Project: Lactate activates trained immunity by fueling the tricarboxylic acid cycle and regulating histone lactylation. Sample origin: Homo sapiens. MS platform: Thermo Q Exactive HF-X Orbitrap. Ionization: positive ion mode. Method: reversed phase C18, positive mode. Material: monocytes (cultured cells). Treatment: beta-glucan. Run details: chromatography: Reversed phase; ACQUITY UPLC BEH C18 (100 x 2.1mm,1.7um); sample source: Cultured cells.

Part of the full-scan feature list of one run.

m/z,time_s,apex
1014.9953,509,1.6e4
953.9365,509,1.4e4
668.2868,509,1.1e4
1010.1690,509,1.0e4
1013.1111,509,1.0e4
952.8260,509,9.7e3
910.6562,509,9.5e3
1033.5285,509,9.4e3
962.4950,509,8.1e3
1022.4092,510,2.0e4
1014.8155,510,1.2e4
1024.7044,510,1.2e4
1013.9940,510,1.1e4
1024.8192,510,1.0e4
683.3183,511,2.3e4
1009.6396,511,1.6e4
1008.9313,511,1.5e4
1019.7585,511,1.2e4
1021.4078,511,1.1e4
979.7198,511,1.0e4
678.3624,511,8.6e3
676.4834,511,8.0e3
1032.4654,511,7.8e3
948.2247,511,7.7e3
651.5348,511,6.3e3
1023.4096,511,8.0e4
1015.5245,511,4.6e4
1033.0003,511,2.5e4
1007.9900,511,1.7e4
1017.6999,511,1.7e4
1033.7658,511,1.5e4
1012.3456,511,1.4e4
760.4042,511,1.4e4
1018.2295,511,1.4e4
1012.7583,511,1.3e4
1017.3483,511,1.3e4
1042.4147,511,1.2e4
1017.9950,511,1.1e4
942.5347,511,1.0e4
1014.2849,511,9.5e3
1020.4069,511,9.5e3
1020.1102,511,8.4e3
1023.5272,511,4.8e4
1032.9436,511,2.0e4
1023.8224,511,1.4e4
960.4966,511,9.7e3
887.1390,512,1.6e4
1027.5828,512,1.3e4
968.8302,512,1.1e4
1035.1768,512,8.1e3
1009.3428,512,8.0e3
646.3716,512,7.9e3
1016.5235,512,2.1e4
967.1650,512,1.7e4
966.1639,512,1.7e4
1016.2887,512,1.6e4
1011.8763,512,1.4e4
759.8318,512,1.1e4
1035.0019,512,9.8e3
641.2595,512,7.7e3
1024.4688,513,2.9e4
1008.5217,513,2.3e4
1020.4653,513,1.3e4
1026.5252,513,1.3e4
940.5172,513,1.2e4
963.4973,513,9.8e3
965.6072,513,9.7e3
1022.8188,513,9.6e3
1010.4597,513,9.5e3
658.2884,513,4.5e4
1022.3496,513,1.5e4
1018.1134,513,9.1e3
1000.9489,513,7.6e3
1001.1514,513,6.8e3
966.6644,513,2.3e4
967.0549,513,1.5e4
1018.9934,513,1.3e4
967.3319,513,1.2e4
1033.1175,513,1.2e4
1013.8114,513,7.5e3
1009.9924,514,1.7e4
1017.5799,514,1.2e4
1012.8748,514,1.1e4
915.7898,514,1.1e4
850.4787,514,1.0e4
695.4501,514,9.5e3
889.4841,514,9.4e3
1020.7011,514,8.9e3
1018.8129,514,8.3e3
775.5465,514,7.1e3
1019.2865,514,1.8e4
1002.1663,514,1.4e4
1026.3472,514,1.1e4
1008.5797,514,9.1e3
1009.1106,514,8.6e3
1002.0461,514,8.1e3
1008.0500,515,2.4e4
959.7172,515,1.8e4
1009.8745,515,1.7e4
1014.7566,515,1.7e4
1027.9958,515,1.2e4
1022.1738,515,1.2e4
968.7207,515,7.9e3
1032.5298,515,7.0e3
1048.3721,515,2.8e4
1009.4618,515,2.6e4
1017.1120,515,1.8e4
1016.4653,515,1.7e4
1014.7001,515,1.7e4
1019.0494,515,1.6e4
1018.8740,515,1.2e4
953.8815,515,1.2e4
1021.4660,515,1.2e4
1016.4066,515,1.2e4
1012.5196,515,1.1e4
1008.6930,515,1.1e4
1023.9986,515,1.1e4
1022.0514,515,1.1e4
719.4495,515,8.9e3
886.1369,515,8.7e3
859.6009,515,8.6e3
1018.3443,515,8.0e3
1028.1664,515,6.4e3
1018.1702,515,1.3e4
1008.9914,515,1.1e4
1021.8217,515,8.9e3
756.7637,515,7.7e3
1023.1746,516,7.4e4
676.4559,516,3.5e4
952.1585,516,3.2e4
1009.8156,516,2.9e4
959.6055,516,2.5e4
1025.6429,516,2.0e4
1022.4080,516,1.8e4
1017.6399,516,1.6e4
1007.9319,516,1.5e4
648.3873,516,1.4e4
694.4494,516,1.3e4
1034.7048,516,1.3e4
1027.2328,516,1.2e4
881.9036,516,1.2e4
1011.5807,516,1.2e4
907.1130,516,1.1e4
1014.9927,516,1.1e4
762.5576,516,9.1e3
1009.5214,516,8.7e3
774.6001,516,6.9e3
662.3656,516,6.8e3
966.8321,516,2.9e4
670.3697,516,9.7e3
1020.2846,516,8.8e3
964.5148,516,7.4e3
675.3325,516,6.2e3
1022.5263,517,2.0e4
1023.7618,517,1.9e4
1017.2890,517,1.7e4
1014.8136,517,1.7e4
1019.1117,517,1.5e4
1020.3476,517,1.3e4
1017.4660,517,1.2e4
1022.2904,517,1.2e4
1011.1131,517,1.1e4
950.5361,517,1.1e4
858.5271,517,7.3e3
784.5853,517,6.7e3
1047.7699,517,4.6e4
966.7208,517,4.1e4
1048.1707,517,3.7e4
959.2731,517,3.1e4
968.2758,517,1.7e4
1024.8181,517,1.2e4
1010.5221,517,1.1e4
1013.5197,517,1.1e4
975.5580,517,1.0e4
1024.8790,517,1.0e4
1019.8173,517,1.0e4
915.5759,517,9.6e3
696.3117,517,8.2e3
660.5198,517,2.7e4
1025.1744,517,2.6e4
1016.5827,517,2.3e4
1018.2885,517,1.8e4
1047.3694,517,1.6e4
967.3878,517,1.5e4
1002.4605,517,1.4e4
1017.8749,517,1.4e4
1010.1673,517,9.1e3
967.6084,517,8.5e3
765.4120,517,7.3e3
1011.8758,518,1.2e4
1012.2858,518,9.8e3
1047.9705,518,5.5e4
952.3245,518,1.7e4
1022.1111,518,1.4e4
1008.6951,518,1.2e4
1013.5796,518,1.1e4
1026.5834,518,1.1e4
1012.8155,518,1.1e4
1005.2834,518,1.0e4
960.4949,518,9.5e3
1015.2263,518,9.2e3
1011.2837,518,8.0e3
1028.1132,518,7.9e3
925.5263,518,7.4e3
952.0468,519,1.4e4
1017.1706,519,1.4e4
1019.3476,519,1.3e4
1007.0467,519,1.1e4
1022.2325,519,1.0e4
718.5309,519,9.5e3
692.5456,519,8.9e3
1018.1095,519,8.3e3
781.5933,519,7.6e3
1047.5699,519,3.2e4
966.7767,519,2.1e4
1032.7053,519,1.9e4
1023.8181,519,1.6e4
1012.1077,519,1.4e4
1027.5208,519,1.3e4
1019.5217,519,1.3e4
1013.6373,519,1.2e4
970.4972,519,1.2e4
1020.4052,519,1.1e4
674.5043,519,1.1e4
1018.2278,519,9.3e3
668.2873,519,8.6e3
679.2570,519,8.2e3
1034.1183,519,8.1e3
1023.4685,519,5.8e4
908.9964,519,1.3e4
975.4987,519,1.0e4
1020.9921,519,8.9e3
705.2328,519,7.5e3
1022.9394,520,2.1e4
1010.5807,520,1.3e4
1017.8183,520,1.2e4
1012.4627,520,1.2e4
1012.9948,520,9.8e3
1007.3433,520,9.3e3
1017.4638,520,1.1e4
990.5225,520,1.1e4
1012.8733,520,9.3e3
1010.8751,520,8.6e3
995.8517,520,8.6e3
719.4496,520,8.2e3
737.9534,521,3.8e4
1017.2882,521,1.7e4
1012.5788,521,1.7e4
1008.6371,521,1.5e4
1018.9340,521,1.5e4
695.4490,521,1.2e4
960.4370,521,1.1e4
1010.0504,521,1.1e4
1018.5204,521,1.1e4
967.4981,521,1.2e4
1034.6510,521,1.0e4
1015.2878,521,8.9e3
1005.4576,521,7.3e3
702.4720,521,5.2e4
1016.0545,521,4.4e4
1009.5798,521,2.0e4
965.4954,521,1.1e4
1022.5825,521,9.1e3
1020.1071,521,8.6e3
1015.7600,522,1.1e5
657.3512,522,1.0e5
1015.7012,522,9.0e4
1015.9946,522,6.2e4
966.6096,522,4.8e4
1008.2867,522,3.6e4
647.4031,522,3.1e4
1025.5273,522,3.0e4
966.3307,522,2.9e4
1024.5288,522,2.5e4
1015.4044,522,2.4e4
1024.5847,522,2.1e4
1023.9368,522,1.9e4
1021.4067,522,1.8e4
1002.0478,522,1.7e4
820.4202,522,1.7e4
686.4020,522,1.6e4
1014.8169,522,1.5e4
1026.1129,522,1.4e4
760.4043,522,1.4e4
966.2188,522,1.4e4
1013.1765,522,1.3e4
1020.2870,522,1.3e4
675.2747,522,1.2e4
1025.7634,522,1.1e4
928.5548,522,1.1e4
968.5520,522,1.1e4
708.3845,522,1.0e4
1019.9350,522,9.8e3
1011.1686,522,9.5e3
1007.1097,522,9.4e3
709.3867,522,9.0e3
1018.8796,522,8.3e3
1042.3555,522,7.9e3
677.4124,522,7.1e3
1023.2332,523,7.8e4
864.5589,523,1.4e4
1018.0554,523,1.4e4
1032.5875,523,1.3e4
1013.2868,523,1.1e4
1025.9981,523,1.0e4
959.8287,523,1.0e4
1042.2986,523,1.9e4
1007.2858,523,1.8e4
1017.9964,523,1.5e4
1025.7018,523,1.4e4
1020.2291,523,1.3e4
1018.6409,523,1.2e4
1017.5817,523,1.2e4
1014.7590,523,1.1e4
1029.9933,523,1.1e4
1021.4686,523,9.0e3
984.5058,523,8.7e3
674.3642,523,6.9e3
1008.1687,523,3.5e4
1023.6445,523,3.4e4
959.1601,523,1.8e4
915.7358,523,1.7e4
1019.1114,523,1.4e4
1011.6362,523,1.3e4
1027.2337,523,1.2e4
1017.6421,523,1.1e4
891.3142,523,1.1e4
968.3276,523,9.8e3
1009.9329,524,2.2e4
1016.2309,524,1.6e4
1014.5202,524,1.4e4
1013.2293,524,1.4e4
952.2134,524,1.3e4
1026.2902,524,1.2e4
1048.7715,524,9.8e3
1024.1153,524,2.1e4
1020.5221,524,1.3e4
688.4171,524,8.9e3
946.6577,524,7.6e3
703.3594,525,4.3e4
1023.7039,525,2.5e4
681.3773,525,2.1e4
1014.5799,525,1.4e4
915.5774,525,1.3e4
1013.1663,525,8.2e3
942.5336,525,8.0e3
1033.0026,525,1.4e4
1019.6419,525,1.2e4
1031.8204,525,1.2e4
979.9445,525,9.9e3
1013.6964,525,8.4e3
1010.3413,525,8.0e3
1027.8783,525,7.4e3
884.5254,525,7.0e3
1002.1645,525,2.4e4
1002.2232,525,1.9e4
1002.5187,525,1.5e4
952.5464,525,1.3e4
1034.8844,525,1.2e4
889.3161,525,1.1e4
959.3841,526,3.5e4
959.2175,526,2.7e4
1022.9378,526,2.5e4
1032.5296,526,1.6e4
959.1035,526,1.3e4
1012.4041,526,1.2e4
967.7182,526,1.0e4
1019.7594,526,9.5e3
1018.2278,526,9.3e3
1021.4587,526,8.8e3
1009.7575,526,2.5e4
1033.1192,526,1.8e4
1016.2902,526,1.8e4
1017.0530,526,1.5e4
1022.3494,526,1.3e4
1017.5230,526,1.1e4
959.7165,526,1.1e4
1019.8724,526,1.0e4
1027.4105,526,9.7e3
975.4965,526,9.4e3
1013.3445,526,8.8e3
1030.5667,526,8.7e3
1015.8773,527,7.4e4
1018.2886,527,1.6e4
1018.3463,527,1.5e4
968.4971,527,1.5e4
715.3958,527,1.5e4
1018.4058,527,1.0e4
1025.8216,527,8.5e3
1008.4039,527,2.5e4
646.4735,527,1.8e4
1009.2878,527,1.4e4
1002.4596,527,1.3e4
690.4991,527,1.3e4
1027.8192,527,1.2e4
1018.5822,527,1.1e4
1033.4667,527,9.3e3
1011.9323,527,7.8e3
1016.1724,528,2.6e4
1017.8768,528,1.8e4
